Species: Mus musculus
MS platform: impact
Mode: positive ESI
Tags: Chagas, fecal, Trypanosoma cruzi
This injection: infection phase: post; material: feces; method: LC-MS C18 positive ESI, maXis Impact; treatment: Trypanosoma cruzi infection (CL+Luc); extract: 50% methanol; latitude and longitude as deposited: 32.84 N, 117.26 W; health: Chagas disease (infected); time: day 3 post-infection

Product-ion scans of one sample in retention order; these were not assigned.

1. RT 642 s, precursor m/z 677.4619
117.0953 : 8; 175.1357 : 7; 389.2528 : 7
424.2733 : 7; 438.2897 : 6; 447.2940 : 9
505.3315 : 7; 563.3735 : 7; 621.4217 : 7
677.4599 : 100

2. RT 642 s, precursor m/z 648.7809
380.2473 : 10; 389.2520 : 14; 409.2682 : 12
438.2900 : 13; 447.2931 : 17; 467.3102 : 11
505.3339 : 14; 563.3763 : 14; 621.4177 : 16
648.7781 : 100

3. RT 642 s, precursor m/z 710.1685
117.0948 : 100; 175.1366 : 73; 389.2506 : 58
447.2930 : 83; 505.3339 : 70; 563.3760 : 65
621.4211 : 58; 637.4141 : 48; 679.4571 : 68
695.4562 : 51

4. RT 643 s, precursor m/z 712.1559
117.0950 : 7; 389.2523 : 7; 417.2666 : 7
446.2856 : 7; 447.2932 : 9; 475.3081 : 7
505.3331 : 7; 621.4190 : 7; 679.4608 : 7
712.1512 : 100

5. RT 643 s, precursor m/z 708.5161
117.0948 : 96; 175.1357 : 65; 389.2514 : 74
446.2866 : 82; 447.2937 : 100; 475.3065 : 64
505.3340 : 78; 563.3760 : 72; 621.4177 : 80
679.4601 : 79

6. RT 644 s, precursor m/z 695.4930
117.0957 : 100; 175.1369 : 72; 389.2525 : 71
419.2628 : 65; 447.2955 : 96; 477.3061 : 63
505.3340 : 73; 563.3775 : 71; 621.4199 : 76
679.4620 : 89

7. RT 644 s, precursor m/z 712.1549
389.2531 : 8; 438.2899 : 7; 446.2878 : 7
447.2941 : 9; 475.3081 : 7; 505.3347 : 8
563.3788 : 8; 621.4207 : 7; 679.4615 : 7
712.1541 : 100

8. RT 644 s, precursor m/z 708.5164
117.0953 : 91; 175.1367 : 72; 389.2530 : 68
446.2884 : 75; 447.2949 : 100; 475.3094 : 66
505.3356 : 74; 563.3787 : 71; 621.4202 : 68
679.4638 : 80

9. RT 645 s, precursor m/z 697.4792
117.0955 : 9; 389.2529 : 9; 424.2742 : 8
438.2911 : 9; 447.2955 : 10; 453.2946 : 9
482.3155 : 8; 505.3366 : 9; 679.4612 : 9
697.4785 : 100

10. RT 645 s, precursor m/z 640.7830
117.0955 : 60; 175.1368 : 53; 389.2536 : 64
409.2698 : 45; 438.2908 : 48; 447.2953 : 100
467.3123 : 38; 505.3362 : 82; 563.3801 : 78
621.4191 : 66

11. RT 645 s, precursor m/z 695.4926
117.0954 : 99; 175.1372 : 79; 389.2530 : 73
447.2954 : 100; 477.3061 : 71; 505.3370 : 88
563.3787 : 83; 621.4207 : 81; 651.4307 : 73
679.4623 : 85

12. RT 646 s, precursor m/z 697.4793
117.0953 : 8; 389.2541 : 8; 395.2549 : 8
447.2955 : 9; 453.2973 : 9; 482.3184 : 8
563.3779 : 8; 621.4207 : 8; 679.4615 : 8
697.4789 : 100

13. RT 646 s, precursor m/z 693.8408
117.0959 : 100; 175.1371 : 80; 389.2538 : 73
424.2763 : 84; 447.2961 : 98; 505.3379 : 89
563.3787 : 76; 621.4206 : 85; 651.4334 : 83
679.4644 : 83

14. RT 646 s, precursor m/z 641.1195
117.0953 : 66; 175.1370 : 36; 389.2541 : 73
409.2707 : 42; 438.2927 : 48; 447.2950 : 100
467.3158 : 38; 505.3378 : 75; 563.3796 : 62
621.4210 : 72

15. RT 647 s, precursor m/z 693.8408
117.0956 : 100; 419.2631 : 67; 447.2951 : 88
453.2955 : 71; 482.3184 : 74; 505.3360 : 76
563.3773 : 65; 621.4193 : 81; 651.4318 : 70
679.4614 : 86

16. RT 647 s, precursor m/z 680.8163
117.0951 : 69; 447.2951 : 65; 505.3356 : 60
621.4203 : 59; 677.4609 : 96; 677.7112 : 100
677.7983 : 87; 677.9612 : 79; 678.4556 : 92
678.7039 : 75

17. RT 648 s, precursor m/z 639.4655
117.0952 : 86; 175.1364 : 77; 389.2526 : 84
409.2709 : 63; 438.2909 : 71; 447.2945 : 100
467.3113 : 69; 505.3373 : 99; 563.3786 : 75
621.4188 : 70

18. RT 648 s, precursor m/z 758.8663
99.0849 : 65; 117.0953 : 100; 157.1268 : 73
175.1366 : 84; 233.1771 : 56; 447.2943 : 55
621.4211 : 56; 755.5068 : 88; 755.8469 : 83
756.1769 : 54

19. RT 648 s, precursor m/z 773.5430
117.0957 : 100; 157.1260 : 55; 175.1366 : 85
233.1785 : 51; 505.3384 : 53; 563.3799 : 56
621.4195 : 52; 679.4663 : 53; 737.5032 : 65
770.5199 : 52

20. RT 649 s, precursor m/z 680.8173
117.0962 : 91; 175.1375 : 73; 389.2548 : 73
433.2807 : 74; 447.2979 : 100; 505.3398 : 82
621.4234 : 87; 677.4633 : 79; 677.7122 : 95
677.9630 : 72

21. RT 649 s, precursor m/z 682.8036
117.0960 : 9; 389.2557 : 9; 402.2644 : 9
431.2839 : 10; 447.2974 : 12; 460.3051 : 9
505.3397 : 9; 621.4222 : 9; 679.4658 : 10
682.8060 : 100

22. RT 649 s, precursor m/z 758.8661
115.0800 : 38; 117.0963 : 100; 157.1272 : 57
175.1375 : 85; 233.1794 : 48; 447.2966 : 59
679.4622 : 39; 755.1766 : 48; 755.5128 : 62
755.8442 : 39

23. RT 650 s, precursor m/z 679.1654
117.0961 : 93; 389.2554 : 75; 431.2848 : 73
433.2818 : 71; 438.2919 : 78; 447.2979 : 83
505.3380 : 78; 563.3801 : 78; 621.4229 : 81
677.4630 : 100

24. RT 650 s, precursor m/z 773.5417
99.0860 : 52; 117.0958 : 100; 175.1369 : 72
389.2542 : 48; 447.2971 : 69; 505.3393 : 62
621.4248 : 51; 679.4693 : 59; 737.5073 : 50
769.4988 : 56

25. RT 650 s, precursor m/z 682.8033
389.2556 : 8; 402.2635 : 8; 431.2838 : 8
433.2800 : 8; 438.2924 : 8; 447.2944 : 11
460.3042 : 8; 505.3373 : 8; 679.4643 : 10
682.8046 : 100

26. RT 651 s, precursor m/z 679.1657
117.0957 : 87; 389.2545 : 80; 431.2827 : 82
433.2805 : 81; 447.2957 : 100; 460.3044 : 76
505.3375 : 91; 621.4213 : 78; 665.4464 : 79
677.4600 : 78

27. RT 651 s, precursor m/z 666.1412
389.2547 : 47; 409.2705 : 41; 438.2921 : 43
447.2942 : 66; 505.3361 : 56; 563.3786 : 48
621.4241 : 59; 662.7874 : 66; 663.1229 : 100
663.4561 : 73

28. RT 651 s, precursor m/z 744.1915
117.0958 : 100; 175.1373 : 88; 233.1792 : 55
447.2959 : 54; 468.3019 : 49; 621.4197 : 50
679.4592 : 58; 740.4976 : 64; 740.8327 : 69
741.1703 : 50

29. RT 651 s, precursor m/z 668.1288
389.2541 : 15; 409.2688 : 16; 438.2914 : 20
447.2956 : 23; 467.3137 : 16; 496.3326 : 14
505.3361 : 16; 563.3794 : 17; 621.4191 : 17
668.1282 : 100

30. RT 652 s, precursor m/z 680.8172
117.0951 : 94; 431.2804 : 85; 433.2772 : 94
447.2919 : 100; 491.3185 : 75; 505.3348 : 92
563.3749 : 78; 607.4017 : 82; 621.4172 : 95
665.4433 : 88

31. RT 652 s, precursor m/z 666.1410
117.0951 : 55; 389.2524 : 62; 409.2673 : 54
438.2896 : 65; 447.2930 : 100; 467.3100 : 51
505.3351 : 87; 563.3754 : 69; 621.4175 : 78
663.1204 : 49

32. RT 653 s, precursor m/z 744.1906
117.0948 : 100; 175.1364 : 70; 233.1766 : 47
447.2902 : 57; 468.3029 : 46; 505.3340 : 49
621.4156 : 56; 679.4594 : 56; 737.4993 : 56
740.4926 : 48

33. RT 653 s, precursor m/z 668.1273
389.2518 : 15; 409.2675 : 14; 438.2890 : 17
447.2927 : 17; 467.3096 : 15; 496.3310 : 12
505.3346 : 15; 563.3752 : 14; 621.4174 : 16
668.1243 : 100

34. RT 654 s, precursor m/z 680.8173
117.0946 : 96; 175.1362 : 73; 433.2775 : 77
447.2921 : 100; 491.3181 : 75; 505.3344 : 81
563.3735 : 78; 607.4017 : 71; 621.4152 : 84
665.4422 : 77

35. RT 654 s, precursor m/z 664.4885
380.2471 : 50; 389.2511 : 68; 409.2680 : 66
438.2889 : 70; 447.2926 : 100; 467.3093 : 60
496.3301 : 52; 505.3340 : 88; 563.3765 : 72
621.4172 : 83

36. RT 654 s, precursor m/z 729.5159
117.0949 : 100; 175.1354 : 74; 233.1770 : 54
389.2524 : 42; 447.2926 : 63; 505.3332 : 63
563.3760 : 42; 679.4579 : 51; 726.1539 : 48
726.4919 : 47

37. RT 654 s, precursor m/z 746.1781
117.0951 : 7; 410.2579 : 7; 438.2874 : 7
439.2789 : 7; 447.2928 : 7; 468.3017 : 7
497.3200 : 8; 679.4587 : 7; 737.5022 : 7
746.1735 : 100

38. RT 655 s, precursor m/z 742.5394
117.0950 : 99; 175.1355 : 81; 410.2581 : 66
439.2785 : 72; 447.2931 : 71; 468.2995 : 75
505.3331 : 78; 679.4575 : 75; 737.4999 : 77
740.4919 : 100

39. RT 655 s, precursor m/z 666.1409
117.0947 : 56; 389.2509 : 71; 409.2668 : 61
438.2878 : 59; 447.2922 : 100; 467.3085 : 56
496.3295 : 45; 505.3327 : 91; 563.3751 : 80
621.4164 : 83

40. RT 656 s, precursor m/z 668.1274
389.2516 : 13; 409.2676 : 12; 438.2882 : 14
447.2924 : 16; 467.3085 : 12; 496.3304 : 10
505.3331 : 12; 563.3734 : 12; 621.4164 : 13
668.1235 : 100

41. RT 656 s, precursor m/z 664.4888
380.2469 : 54; 389.2513 : 77; 409.2680 : 66
438.2888 : 74; 447.2930 : 100; 467.3095 : 66
496.3294 : 55; 505.3339 : 83; 563.3749 : 74
621.4160 : 85

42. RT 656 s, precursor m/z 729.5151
117.0951 : 100; 175.1360 : 86; 446.2849 : 59
447.2934 : 70; 467.3096 : 59; 475.3065 : 59
505.3337 : 71; 563.3770 : 62; 621.4175 : 62
679.4586 : 74

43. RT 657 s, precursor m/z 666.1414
117.0946 : 54; 389.2513 : 72; 409.2669 : 58
438.2876 : 71; 447.2924 : 100; 467.3091 : 61
496.3295 : 53; 505.3335 : 93; 563.3748 : 82
621.4169 : 89

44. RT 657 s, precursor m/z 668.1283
380.2463 : 9; 389.2513 : 12; 409.2676 : 11
438.2878 : 12; 447.2920 : 14; 467.3092 : 12
505.3346 : 13; 563.3746 : 11; 621.4161 : 12
668.1232 : 100

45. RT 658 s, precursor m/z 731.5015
389.2504 : 6; 417.2656 : 6; 438.2886 : 7
446.2846 : 6; 447.2920 : 8; 475.3056 : 7
505.3344 : 6; 563.3742 : 7; 679.4595 : 6
731.4984 : 100

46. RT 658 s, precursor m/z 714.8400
117.0945 : 100; 175.1360 : 92; 389.2520 : 84
447.2914 : 97; 505.3326 : 74; 563.3771 : 77
621.4166 : 68; 679.4573 : 88; 709.4695 : 76
711.8157 : 68

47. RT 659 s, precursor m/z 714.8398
117.0946 : 100; 175.1359 : 80; 424.2716 : 66
447.2922 : 89; 453.2910 : 66; 477.3026 : 65
505.3317 : 70; 621.4160 : 73; 679.4561 : 80
709.4692 : 79

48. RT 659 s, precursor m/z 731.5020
117.0947 : 7; 438.2869 : 6; 446.2856 : 9
447.2935 : 8; 475.3051 : 7; 504.3263 : 7
505.3324 : 8; 563.3740 : 6; 679.4579 : 7
731.4966 : 100

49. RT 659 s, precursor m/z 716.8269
117.0942 : 8; 424.2719 : 9; 447.2917 : 9
453.2934 : 10; 467.3093 : 7; 482.3128 : 8
505.3340 : 8; 511.3337 : 9; 709.4691 : 8
716.8205 : 100

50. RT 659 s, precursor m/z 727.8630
117.0950 : 94; 389.2502 : 73; 446.2852 : 75
447.2914 : 100; 475.3058 : 83; 504.3245 : 77
505.3329 : 79; 621.4170 : 73; 679.4570 : 83
725.4817 : 79

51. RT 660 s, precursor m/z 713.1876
117.0947 : 97; 175.1355 : 81; 389.2505 : 79
424.2723 : 77; 447.2921 : 100; 453.2937 : 94
482.3151 : 87; 621.4161 : 79; 679.4572 : 90
709.4697 : 86

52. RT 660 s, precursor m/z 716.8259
117.0946 : 8; 409.2674 : 8; 419.2607 : 7
424.2712 : 7; 438.2871 : 8; 447.2917 : 8
453.2924 : 8; 482.3124 : 9; 679.4572 : 8
716.8205 : 100

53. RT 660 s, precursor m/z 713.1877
117.0946 : 100; 175.1359 : 87; 438.2877 : 80
447.2907 : 81; 453.2919 : 86; 467.3093 : 82
482.3143 : 85; 621.4163 : 79; 679.4580 : 91
709.4666 : 89

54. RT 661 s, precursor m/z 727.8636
117.0946 : 98; 175.1357 : 79; 389.2500 : 68
446.2863 : 71; 447.2909 : 100; 505.3320 : 92
679.4561 : 76; 695.4534 : 71; 725.4842 : 78
725.8181 : 69

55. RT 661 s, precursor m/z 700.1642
117.0944 : 70; 175.1360 : 48; 433.2751 : 48
505.3333 : 49; 621.4172 : 54; 679.4571 : 51
682.1310 : 49; 696.8044 : 72; 697.1382 : 100
697.4722 : 76

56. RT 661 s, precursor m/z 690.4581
667.4526 : 90; 667.7878 : 100; 668.1214 : 63
668.4576 : 33; 668.7865 : 13; 686.7996 : 22
687.1351 : 34; 687.4695 : 27; 687.8024 : 18
688.4656 : 11

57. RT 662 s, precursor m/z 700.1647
117.0954 : 100; 175.1363 : 56; 433.2784 : 63
438.2894 : 63; 447.2936 : 88; 505.3338 : 74
563.3776 : 62; 679.4604 : 72; 697.1404 : 77
697.4766 : 60

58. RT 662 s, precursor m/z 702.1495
117.0952 : 10; 409.2700 : 12; 431.2825 : 12
438.2888 : 11; 447.2942 : 10; 460.3014 : 10
489.3217 : 10; 665.4454 : 9; 679.4615 : 10
702.1492 : 100

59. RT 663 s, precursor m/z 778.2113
99.0852 : 52; 117.0959 : 100; 175.1375 : 82
186.1270 : 44; 233.1779 : 48; 505.3351 : 51
679.4581 : 52; 774.5206 : 58; 774.8558 : 64
775.1848 : 57

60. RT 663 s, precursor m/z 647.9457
117.0956 : 100; 175.1365 : 71; 389.2483 : 68
447.2918 : 71; 563.3702 : 58; 644.6917 : 89
644.9356 : 98; 645.1807 : 99; 645.6769 : 67
645.9288 : 67

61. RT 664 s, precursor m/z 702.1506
117.0955 : 9; 389.2538 : 8; 431.2831 : 10
438.2904 : 8; 447.2961 : 9; 460.3034 : 9
489.3234 : 8; 505.3362 : 8; 679.4598 : 9
702.1502 : 100

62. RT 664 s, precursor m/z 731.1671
117.0961 : 6; 389.2530 : 6; 417.2663 : 6
446.2897 : 6; 447.2947 : 6; 475.3090 : 7
504.3274 : 5; 505.3362 : 6; 563.3777 : 5
731.1668 : 100

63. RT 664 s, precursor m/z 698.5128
117.0956 : 88; 389.2527 : 73; 402.2610 : 73
409.2696 : 73; 431.2816 : 87; 438.2901 : 81
447.2961 : 100; 505.3375 : 75; 665.4465 : 78
679.4624 : 85

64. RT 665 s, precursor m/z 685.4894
438.2911 : 23; 447.2957 : 24; 563.3770 : 21
621.4177 : 22; 667.4562 : 38; 667.7905 : 28
682.1332 : 52; 682.4660 : 100; 682.8052 : 54
683.1345 : 27

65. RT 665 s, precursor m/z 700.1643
117.0944 : 91; 389.2509 : 70; 433.2787 : 80
447.2931 : 100; 460.3021 : 76; 496.3297 : 68
505.3342 : 78; 621.4190 : 79; 665.4438 : 68
679.4587 : 76

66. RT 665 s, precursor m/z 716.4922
117.0951 : 5; 389.2510 : 4; 395.2522 : 4
419.2616 : 4; 424.2745 : 5; 447.2942 : 4
482.3148 : 5; 505.3339 : 4; 679.4586 : 4
716.4872 : 100

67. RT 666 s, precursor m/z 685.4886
117.0952 : 55; 389.2503 : 56; 447.2923 : 75
505.3340 : 62; 563.3743 : 64; 621.4166 : 62
679.4594 : 73; 682.1281 : 53; 682.4648 : 100
682.7979 : 54

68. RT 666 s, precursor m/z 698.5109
117.0949 : 100; 431.2804 : 82; 433.2770 : 74
438.2884 : 79; 447.2930 : 96; 460.3018 : 93
467.3087 : 72; 489.3209 : 82; 621.4163 : 79
679.4584 : 83

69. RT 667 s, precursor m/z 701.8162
117.0953 : 5; 431.2799 : 6; 438.2894 : 5
447.2928 : 6; 460.3012 : 5; 505.3341 : 5
621.4174 : 5; 665.4440 : 5; 679.4595 : 5
701.8132 : 100

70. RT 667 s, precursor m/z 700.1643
117.0951 : 100; 409.2678 : 85; 431.2802 : 83
433.2779 : 91; 447.2931 : 94; 491.3190 : 82
505.3349 : 86; 563.3761 : 84; 621.4165 : 86
679.4602 : 95

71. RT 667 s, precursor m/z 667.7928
389.2510 : 10; 409.2679 : 8; 438.2893 : 8
447.2942 : 10; 467.3099 : 8; 496.3326 : 7
505.3334 : 8; 563.3760 : 7; 621.4164 : 10
667.7894 : 100

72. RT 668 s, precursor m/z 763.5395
117.0952 : 100; 157.1246 : 52; 175.1369 : 89
447.2914 : 63; 468.3000 : 62; 497.3204 : 59
526.3431 : 55; 563.3769 : 55; 679.4570 : 53
737.5004 : 58

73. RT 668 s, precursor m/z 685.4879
389.2523 : 72; 409.2679 : 74; 438.2894 : 65
447.2940 : 98; 467.3097 : 67; 496.3309 : 59
505.3339 : 89; 563.3757 : 83; 621.4191 : 80
679.4596 : 100

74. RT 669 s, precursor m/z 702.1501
402.2596 : 7; 409.2693 : 6; 431.2813 : 8
433.2772 : 7; 438.2896 : 8; 447.2934 : 8
460.3017 : 7; 489.3226 : 7; 679.4583 : 7
702.1476 : 100

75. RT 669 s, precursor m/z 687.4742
389.2519 : 11; 409.2682 : 12; 438.2892 : 13
447.2939 : 15; 467.3099 : 13; 496.3312 : 11
505.3351 : 11; 621.4171 : 11; 679.4599 : 14
687.4717 : 100

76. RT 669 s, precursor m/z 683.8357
389.2510 : 76; 409.2686 : 76; 438.2892 : 76
447.2933 : 100; 467.3100 : 82; 496.3305 : 73
505.3349 : 79; 563.3762 : 75; 621.4188 : 80
679.4584 : 100

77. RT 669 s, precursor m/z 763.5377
99.0844 : 54; 117.0949 : 100; 175.1354 : 78
389.2538 : 55; 447.2921 : 57; 505.3343 : 52
526.3456 : 53; 563.3752 : 54; 679.4595 : 56
737.5020 : 59

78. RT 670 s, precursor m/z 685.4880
389.2524 : 81; 409.2690 : 67; 438.2896 : 71
447.2940 : 100; 467.3110 : 75; 496.3313 : 57
505.3350 : 94; 563.3769 : 90; 621.4192 : 92
679.4611 : 99

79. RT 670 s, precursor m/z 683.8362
389.2520 : 81; 409.2690 : 80; 438.2894 : 86
447.2942 : 100; 467.3113 : 84; 496.3318 : 69
505.3364 : 86; 563.3771 : 82; 621.4189 : 88
679.4595 : 96

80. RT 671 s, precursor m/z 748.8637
117.0956 : 100; 175.1366 : 81; 447.2930 : 81
463.2891 : 60; 504.3277 : 61; 505.3333 : 66
563.3767 : 64; 621.4186 : 62; 679.4575 : 73
737.5013 : 74

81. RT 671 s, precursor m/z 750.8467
117.0952 : 7; 417.2657 : 6; 446.2865 : 6
447.2937 : 7; 475.3074 : 8; 504.3268 : 7
563.3759 : 6; 679.4592 : 7; 737.5038 : 6
750.8464 : 100

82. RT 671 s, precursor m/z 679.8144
117.0948 : 75; 175.1366 : 58; 389.2530 : 79
409.2692 : 50; 438.2892 : 63; 447.2941 : 100
467.3096 : 63; 505.3358 : 86; 563.3773 : 92
621.4179 : 79

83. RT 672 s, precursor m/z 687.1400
409.2709 : 7; 438.2917 : 8; 447.2960 : 9
467.3123 : 8; 496.3329 : 7; 505.3376 : 8
563.3785 : 7; 621.4221 : 7; 679.4637 : 9
687.1418 : 100

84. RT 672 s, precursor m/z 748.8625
117.0958 : 100; 175.1372 : 90; 233.1791 : 68
417.2693 : 74; 447.2955 : 77; 475.3113 : 73
505.3372 : 85; 563.3775 : 79; 679.4611 : 78
737.5089 : 69

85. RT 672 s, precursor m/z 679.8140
117.0955 : 64; 175.1373 : 53; 389.2539 : 71
409.2718 : 46; 438.2924 : 55; 447.2971 : 100
467.3126 : 53; 505.3392 : 84; 563.3792 : 73
621.4225 : 62

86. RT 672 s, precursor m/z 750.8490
117.0960 : 6; 388.2469 : 6; 417.2674 : 6
438.2917 : 6; 446.2887 : 6; 447.2972 : 6
475.3102 : 7; 505.3370 : 7; 679.4606 : 7
750.8514 : 100

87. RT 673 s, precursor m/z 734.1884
117.0959 : 85; 175.1377 : 86; 447.2971 : 65
453.2970 : 77; 505.3405 : 69; 621.4214 : 67
679.4634 : 65; 686.8061 : 75; 687.1422 : 100
709.4724 : 64

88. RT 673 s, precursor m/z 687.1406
389.2545 : 7; 409.2713 : 8; 438.2927 : 7
447.2967 : 9; 467.3136 : 8; 505.3384 : 7
563.3806 : 7; 621.4229 : 8; 679.4640 : 9
687.1427 : 100

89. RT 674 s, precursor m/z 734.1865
117.0958 : 86; 175.1373 : 94; 389.2552 : 63
447.2970 : 80; 453.2956 : 73; 482.3177 : 71
505.3374 : 63; 679.4644 : 81; 686.8056 : 67
687.1409 : 100

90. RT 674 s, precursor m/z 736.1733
117.0959 : 7; 389.2562 : 6; 424.2772 : 6
438.2922 : 7; 447.2963 : 8; 453.2966 : 8
482.3195 : 8; 511.3398 : 6; 679.4653 : 6
736.1765 : 100

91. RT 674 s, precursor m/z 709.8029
686.8091 : 94; 687.1430 : 100; 687.4777 : 66
687.8124 : 37; 688.1430 : 15; 706.1521 : 9
706.4885 : 10; 706.8188 : 9; 707.7245 : 13
707.9756 : 10

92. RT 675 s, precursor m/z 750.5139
117.0961 : 6; 438.2937 : 5; 446.2905 : 6
447.2959 : 6; 475.3121 : 5; 504.3330 : 5
505.3367 : 6; 679.4647 : 5; 737.5059 : 5
750.5180 : 100

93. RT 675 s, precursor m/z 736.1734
117.0963 : 7; 409.2715 : 6; 438.2936 : 7
453.2969 : 7; 467.3132 : 7; 482.3193 : 8
496.3377 : 6; 511.3379 : 7; 679.4616 : 6
736.1772 : 100

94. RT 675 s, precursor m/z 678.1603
117.0951 : 50; 389.2552 : 63; 409.2701 : 51
438.2925 : 63; 447.2981 : 66; 505.3391 : 57
563.3830 : 46; 674.7059 : 100; 674.9550 : 86
675.2078 : 53

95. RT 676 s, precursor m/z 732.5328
117.0962 : 100; 424.2781 : 83; 438.2932 : 85
447.2975 : 84; 453.2990 : 98; 482.3194 : 83
511.3394 : 85; 621.4237 : 78; 679.4636 : 82
709.4753 : 78

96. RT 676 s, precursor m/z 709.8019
686.8095 : 88; 687.1438 : 100; 687.4777 : 63
687.8135 : 31; 688.1455 : 11; 706.1516 : 19
706.4910 : 23; 706.8232 : 19; 707.4796 : 9
707.7263 : 9

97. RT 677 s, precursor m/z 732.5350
117.0956 : 92; 175.1381 : 79; 424.2774 : 81
438.2927 : 85; 447.2987 : 80; 453.2985 : 100
467.3136 : 80; 482.3184 : 84; 511.3398 : 82
679.4643 : 80

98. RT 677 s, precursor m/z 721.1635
117.0964 : 8; 175.1372 : 6; 409.2694 : 7
438.2910 : 7; 447.2981 : 8; 489.3257 : 7
679.4647 : 7; 701.4858 : 7; 701.8176 : 7
721.1679 : 100

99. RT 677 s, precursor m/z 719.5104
117.0955 : 79; 447.2975 : 60; 460.3084 : 55
489.3267 : 76; 505.3398 : 62; 563.3827 : 55
621.4227 : 64; 679.4649 : 59; 716.1649 : 58
716.4993 : 100

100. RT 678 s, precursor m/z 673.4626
99.0850 : 66; 108.0915 : 74; 117.0966 : 100
157.1267 : 72; 175.1393 : 82; 447.2924 : 83
505.3395 : 89; 563.3802 : 92; 621.4232 : 85
670.4494 : 74

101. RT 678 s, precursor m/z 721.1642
117.0966 : 7; 402.2647 : 6; 431.2857 : 7
438.2935 : 6; 447.2982 : 6; 467.3142 : 5
489.3259 : 6; 505.3386 : 7; 679.4653 : 5
721.1666 : 100

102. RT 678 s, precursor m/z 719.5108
117.0960 : 100; 389.2539 : 58; 409.2701 : 58
433.2807 : 63; 447.2980 : 75; 460.3068 : 73
489.3254 : 66; 491.3219 : 68; 505.3383 : 76
679.4644 : 74

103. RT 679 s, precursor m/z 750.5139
117.0957 : 5; 389.2558 : 5; 446.2914 : 5
447.2979 : 5; 467.3132 : 5; 504.3337 : 5
505.3367 : 5; 679.4636 : 4; 737.5118 : 5
750.5176 : 100

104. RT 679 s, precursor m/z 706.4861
409.2741 : 12; 447.2971 : 12; 467.3144 : 12
686.8098 : 51; 687.1440 : 50; 687.4771 : 34
687.8127 : 14; 703.2308 : 12; 703.4810 : 15
706.4917 : 100

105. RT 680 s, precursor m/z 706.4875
438.2925 : 12; 447.2996 : 12; 467.3138 : 12
496.3365 : 9; 679.4658 : 11; 686.8101 : 32
687.1440 : 35; 687.4783 : 21; 703.4849 : 10
706.4907 : 100

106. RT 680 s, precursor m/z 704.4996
117.0962 : 23; 447.2987 : 22; 505.3410 : 24
679.4655 : 24; 686.8110 : 33; 687.1418 : 30
701.4850 : 76; 701.8189 : 100; 702.1530 : 68
702.4885 : 31

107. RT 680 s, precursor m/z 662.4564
117.0952 : 69; 133.0906 : 79; 175.1371 : 75
439.2814 : 73; 453.2975 : 66; 475.3109 : 100
533.3506 : 78; 562.3757 : 71; 563.3679 : 77
659.6968 : 69

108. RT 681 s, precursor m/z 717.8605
117.0960 : 100; 175.1378 : 80; 431.2844 : 86
438.2932 : 88; 447.2959 : 91; 460.3066 : 86
467.3133 : 85; 489.3246 : 80; 621.4218 : 80
679.4653 : 80

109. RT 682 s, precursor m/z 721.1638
117.0958 : 5; 431.2841 : 6; 433.2812 : 5
438.2928 : 5; 447.2962 : 5; 460.3054 : 6
467.3142 : 5; 489.3257 : 5; 679.4654 : 5
721.1670 : 100

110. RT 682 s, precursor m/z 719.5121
117.0960 : 92; 438.2917 : 98; 447.2966 : 92
460.3076 : 82; 467.3146 : 86; 491.3210 : 81
505.3393 : 79; 563.3794 : 78; 621.4233 : 83
679.4642 : 100

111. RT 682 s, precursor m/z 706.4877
409.2716 : 10; 438.2921 : 10; 447.2971 : 11
467.3140 : 9; 496.3360 : 8; 505.3388 : 9
563.3806 : 8; 679.4653 : 11; 687.1444 : 8
706.4910 : 100

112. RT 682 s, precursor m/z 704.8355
389.2542 : 61; 409.2705 : 78; 438.2928 : 76
447.2982 : 98; 467.3136 : 84; 505.3392 : 74
563.3818 : 71; 621.4236 : 76; 679.4667 : 92
701.8200 : 100

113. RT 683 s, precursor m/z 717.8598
117.0960 : 96; 402.2635 : 84; 431.2852 : 88
433.2819 : 80; 438.2915 : 91; 447.2967 : 93
460.3066 : 100; 467.3130 : 91; 489.3259 : 80
496.3368 : 74

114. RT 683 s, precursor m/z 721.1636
117.0961 : 5; 402.2637 : 4; 431.2841 : 6
438.2927 : 4; 447.2964 : 5; 460.3047 : 5
467.3141 : 5; 489.3263 : 5; 679.4648 : 4
721.1661 : 100

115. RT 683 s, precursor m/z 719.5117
117.0960 : 91; 175.1375 : 100; 402.2634 : 84
431.2836 : 83; 438.2898 : 86; 447.2974 : 88
460.3063 : 95; 489.3265 : 89; 505.3387 : 88
679.4645 : 100

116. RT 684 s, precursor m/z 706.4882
409.2697 : 9; 438.2935 : 9; 447.2960 : 10
467.3150 : 9; 496.3355 : 8; 505.3392 : 8
563.3799 : 7; 621.4227 : 7; 679.4655 : 9
706.4906 : 100

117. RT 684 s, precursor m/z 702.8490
389.2558 : 73; 409.2717 : 88; 438.2935 : 99
447.2968 : 97; 467.3129 : 93; 496.3348 : 84
505.3384 : 90; 563.3819 : 80; 621.4224 : 79
679.4648 : 100

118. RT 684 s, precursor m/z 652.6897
403.2538 : 6; 424.2816 : 6; 438.2933 : 5
447.2852 : 6; 475.3109 : 5; 504.3291 : 5
511.3447 : 5; 563.3703 : 4; 649.4385 : 4
652.6915 : 100
